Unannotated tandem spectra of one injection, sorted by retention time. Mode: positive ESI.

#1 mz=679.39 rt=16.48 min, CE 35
strong (>30%): 662.48 497.39
medium (5-30%): 661.67 226.13 645.47 660.80 619.43 463.33 487.35 523.43 272.12 522.52 394.32 618.69 505.42 584.86 212.16 480.45
weak (<5%): 644.67 617.48

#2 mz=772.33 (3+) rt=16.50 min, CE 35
strong (>30%): 754.49 753.50
medium (5-30%): 879.55 760.35 735.54 752.33 719.08 741.15 678.91 762.41 658.30 701.58 750.16 742.27 758.12 1076.19 709.92 747.46 822.49 678.30 1085.10 710.73 761.28 714.47 657.57 692.24 755.48 736.52

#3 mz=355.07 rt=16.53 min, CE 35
strong (>30%): 267.04
medium (5-30%): 284.89 337.26 336.51

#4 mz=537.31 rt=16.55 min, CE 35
strong (>30%): 519.32 477.40
medium (5-30%): 381.24 520.36
weak (<5%): 527.96

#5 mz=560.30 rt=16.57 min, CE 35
strong (>30%): 499.33 542.53 500.34 275.19
medium (5-30%): 541.42 550.51 551.46 440.31 390.28 525.32 368.17 414.30 479.34 386.35 312.15 539.36 503.56 517.41 301.15 466.01
weak (<5%): 396.13 524.18 369.18 533.10

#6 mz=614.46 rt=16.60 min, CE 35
strong (>30%): 468.41 596.56 486.41
medium (5-30%): 355.29 450.41 373.31 440.48 337.32 595.85 197.20 242.15 338.35 451.43 224.19 327.38
weak (<5%): 227.04 260.25 597.61 604.60 320.27

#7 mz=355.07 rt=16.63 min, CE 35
strong (>30%): 267.04
medium (5-30%): 284.99 337.27 336.43
weak (<5%): 339.21

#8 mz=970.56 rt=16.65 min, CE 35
strong (>30%): 743.50
medium (5-30%): 952.64 725.45 842.45 824.69 615.36 856.13 468.37 695.38 951.85 597.57 596.92

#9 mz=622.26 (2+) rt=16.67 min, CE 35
strong (>30%): 604.65 613.19 603.34 604.01 692.34 612.29 552.49
medium (5-30%): 535.36 507.63 494.44 549.02 408.36 605.52 586.67 381.46 1097.51 581.71 557.34 529.13 585.79 578.59 595.83 594.47 1080.54 476.43 534.43 569.18 606.38

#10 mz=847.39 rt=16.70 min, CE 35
strong (>30%): 829.43
medium (5-30%): 830.54 733.07 803.49 828.37 544.39 811.53 455.15 701.57 805.55 732.45 790.19 787.44 767.48 786.57 799.24 327.21
weak (<5%): 604.45 753.02 345.21

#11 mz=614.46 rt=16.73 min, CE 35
strong (>30%): 468.38 596.55 486.40
medium (5-30%): 355.28 440.38 337.30 373.31 450.35 595.83 197.27 242.27 604.77 327.38 338.41 224.23 451.31
weak (<5%): 227.08

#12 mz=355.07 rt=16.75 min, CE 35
strong (>30%): 267.01
medium (5-30%): 284.99 337.24 336.36

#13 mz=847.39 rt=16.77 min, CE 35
strong (>30%): 829.52
medium (5-30%): 828.56 830.60 732.72 803.52 544.25 455.20 811.55 827.50 701.53 785.47 752.75 797.69 526.35 789.68 799.52 604.54 733.43 718.54
weak (<5%): 834.44 798.65 345.27 805.56 817.81 816.85 437.21 327.17 802.28

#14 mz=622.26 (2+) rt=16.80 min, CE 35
strong (>30%): 604.41 612.35 603.23 613.19 692.44
medium (5-30%): 552.44 606.46 535.36 594.62 549.02 597.57 494.38 528.04 408.32 381.51 468.88 561.26 591.36 607.19 576.63 507.87 586.48 560.35 551.81 463.53 492.37 557.56 481.44

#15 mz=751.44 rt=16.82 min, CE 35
strong (>30%): 623.42
medium (5-30%): 733.13 733.77
weak (<5%): 605.50

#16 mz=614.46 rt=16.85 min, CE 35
strong (>30%): 468.38 596.51 486.47 355.28
medium (5-30%): 450.42 373.41 337.30 440.49 595.81 197.14 605.15 604.47 327.30 451.41 338.31 590.50 242.22
weak (<5%): 597.48 260.19 227.24

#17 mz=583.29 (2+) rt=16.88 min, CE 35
strong (>30%): 574.69 733.55 533.84 454.31 646.43 496.48 880.57 534.45 505.51 441.09 564.73 566.12 565.40
medium (5-30%): 734.65 573.60 1019.55 881.59 647.52 1020.64 455.32 1001.53 286.04 258.14 518.54 525.50 277.15 488.90 715.50

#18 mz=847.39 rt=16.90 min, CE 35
strong (>30%): 829.49
medium (5-30%): 830.59 803.50 733.04 455.21 544.37 811.48 828.51 799.57 701.37 817.49 827.68 327.22 786.43 785.50 787.51 789.55 732.39 826.40 526.28 345.24
weak (<5%): 812.53 805.54

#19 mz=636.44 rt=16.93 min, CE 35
strong (>30%): 508.41
medium (5-30%): 395.42 618.31
weak (<5%): 627.26

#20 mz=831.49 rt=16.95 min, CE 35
strong (>30%): 813.21 717.36 813.84 598.54 685.48
medium (5-30%): 812.39 703.51 716.59 587.33 773.61 782.02 586.40 469.43 694.85 787.48 476.35 733.48 667.32 811.19 814.89 774.28 786.37 764.70 356.24 736.71 732.47 794.99 559.33

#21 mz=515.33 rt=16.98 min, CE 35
strong (>30%): 498.39 257.17 481.36 175.04 480.31 242.11
medium (5-30%): 497.42 341.19 274.23 225.14 368.27 271.20 367.24 385.39 158.19 463.36 382.36 214.15 324.33
weak (<5%): 208.13 402.43 325.25 420.28 473.31

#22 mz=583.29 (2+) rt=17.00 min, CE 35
strong (>30%): 534.06 454.31 574.72 733.51 565.41 496.53 880.60 646.49 505.51 440.90
medium (5-30%): 573.79 566.22 734.54 564.58 881.61 1019.63 647.45 455.24 518.44 334.23 1020.66 522.40 1001.58 286.28 469.03 489.11 525.52 716.42

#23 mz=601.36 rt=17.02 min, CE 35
strong (>30%): 583.38 431.35
medium (5-30%): 370.41 591.93 566.49 299.08 398.20 437.25 353.15 582.53 374.30 427.26 565.46 204.23 592.77 486.99 356.32 455.20 543.98 541.49 410.33 590.92 506.97 317.30 584.32 339.26 586.22 530.56

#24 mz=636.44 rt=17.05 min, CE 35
strong (>30%): 508.48
medium (5-30%): 395.38 618.63

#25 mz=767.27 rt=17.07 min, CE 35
strong (>30%): 749.52 748.73 653.30
medium (5-30%): 706.36 639.66 757.84 731.58 745.15 672.85 638.52 468.47 750.43 411.34 707.37 652.30 756.94 536.19 621.50 722.92 702.62 730.22 736.23 732.58 668.56 746.23 740.15 755.77 492.28

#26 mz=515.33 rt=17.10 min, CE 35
strong (>30%): 498.39 481.40 257.20 175.11 480.39 242.18
medium (5-30%): 497.35 341.19 274.22 225.03 367.28 368.23 271.22 385.33 158.06 382.18 214.21 256.50 463.35 402.30 208.04 324.26
weak (<5%): 325.30 473.38 420.36

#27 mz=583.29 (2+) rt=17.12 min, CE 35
strong (>30%): 574.55 454.22 533.90 733.45 565.10 880.61 566.10 496.49 646.46 505.50
medium (5-30%): 564.28 534.53 440.79 734.43 455.25 1019.55 525.76 573.37 881.61 522.43 488.96 1037.61 518.35 1001.57 647.50 258.14 1020.70 276.40

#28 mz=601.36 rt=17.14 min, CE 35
strong (>30%): 583.43 431.40
medium (5-30%): 370.18 299.21 566.42 437.39 427.22 398.40 486.97 353.20 591.80 592.43 565.46 317.22 455.41 204.16 541.43 410.36 356.18 582.48 544.00 374.56 413.44 506.79 540.76 239.10 473.40 530.49

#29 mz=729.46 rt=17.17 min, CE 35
strong (>30%): 601.38 711.77 526.50 711.09
medium (5-30%): 530.54 583.43 431.40 565.46 413.35 614.73 508.36 356.39 719.96 665.43 498.49 299.16 693.49 374.31
weak (<5%): 694.58 370.34 430.50 427.34 398.28 634.94

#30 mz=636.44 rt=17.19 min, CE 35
strong (>30%): 508.44
medium (5-30%): 618.48 395.45
weak (<5%): 462.37

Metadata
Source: Homo sapiens
Acquired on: Thermo LTQ XL
Fraction: gel slice L
Method: gel loaded with 2ug_Protein
Treatment: exercise on treadmill
Material: sweat
This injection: chromatography: Reversed phase; Easy-Spray PepMap 50µm x 150µm, 100Å, 2µm
Data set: The in-gel proteomic characterization of exercise-induced sweat - (part III)
Accession: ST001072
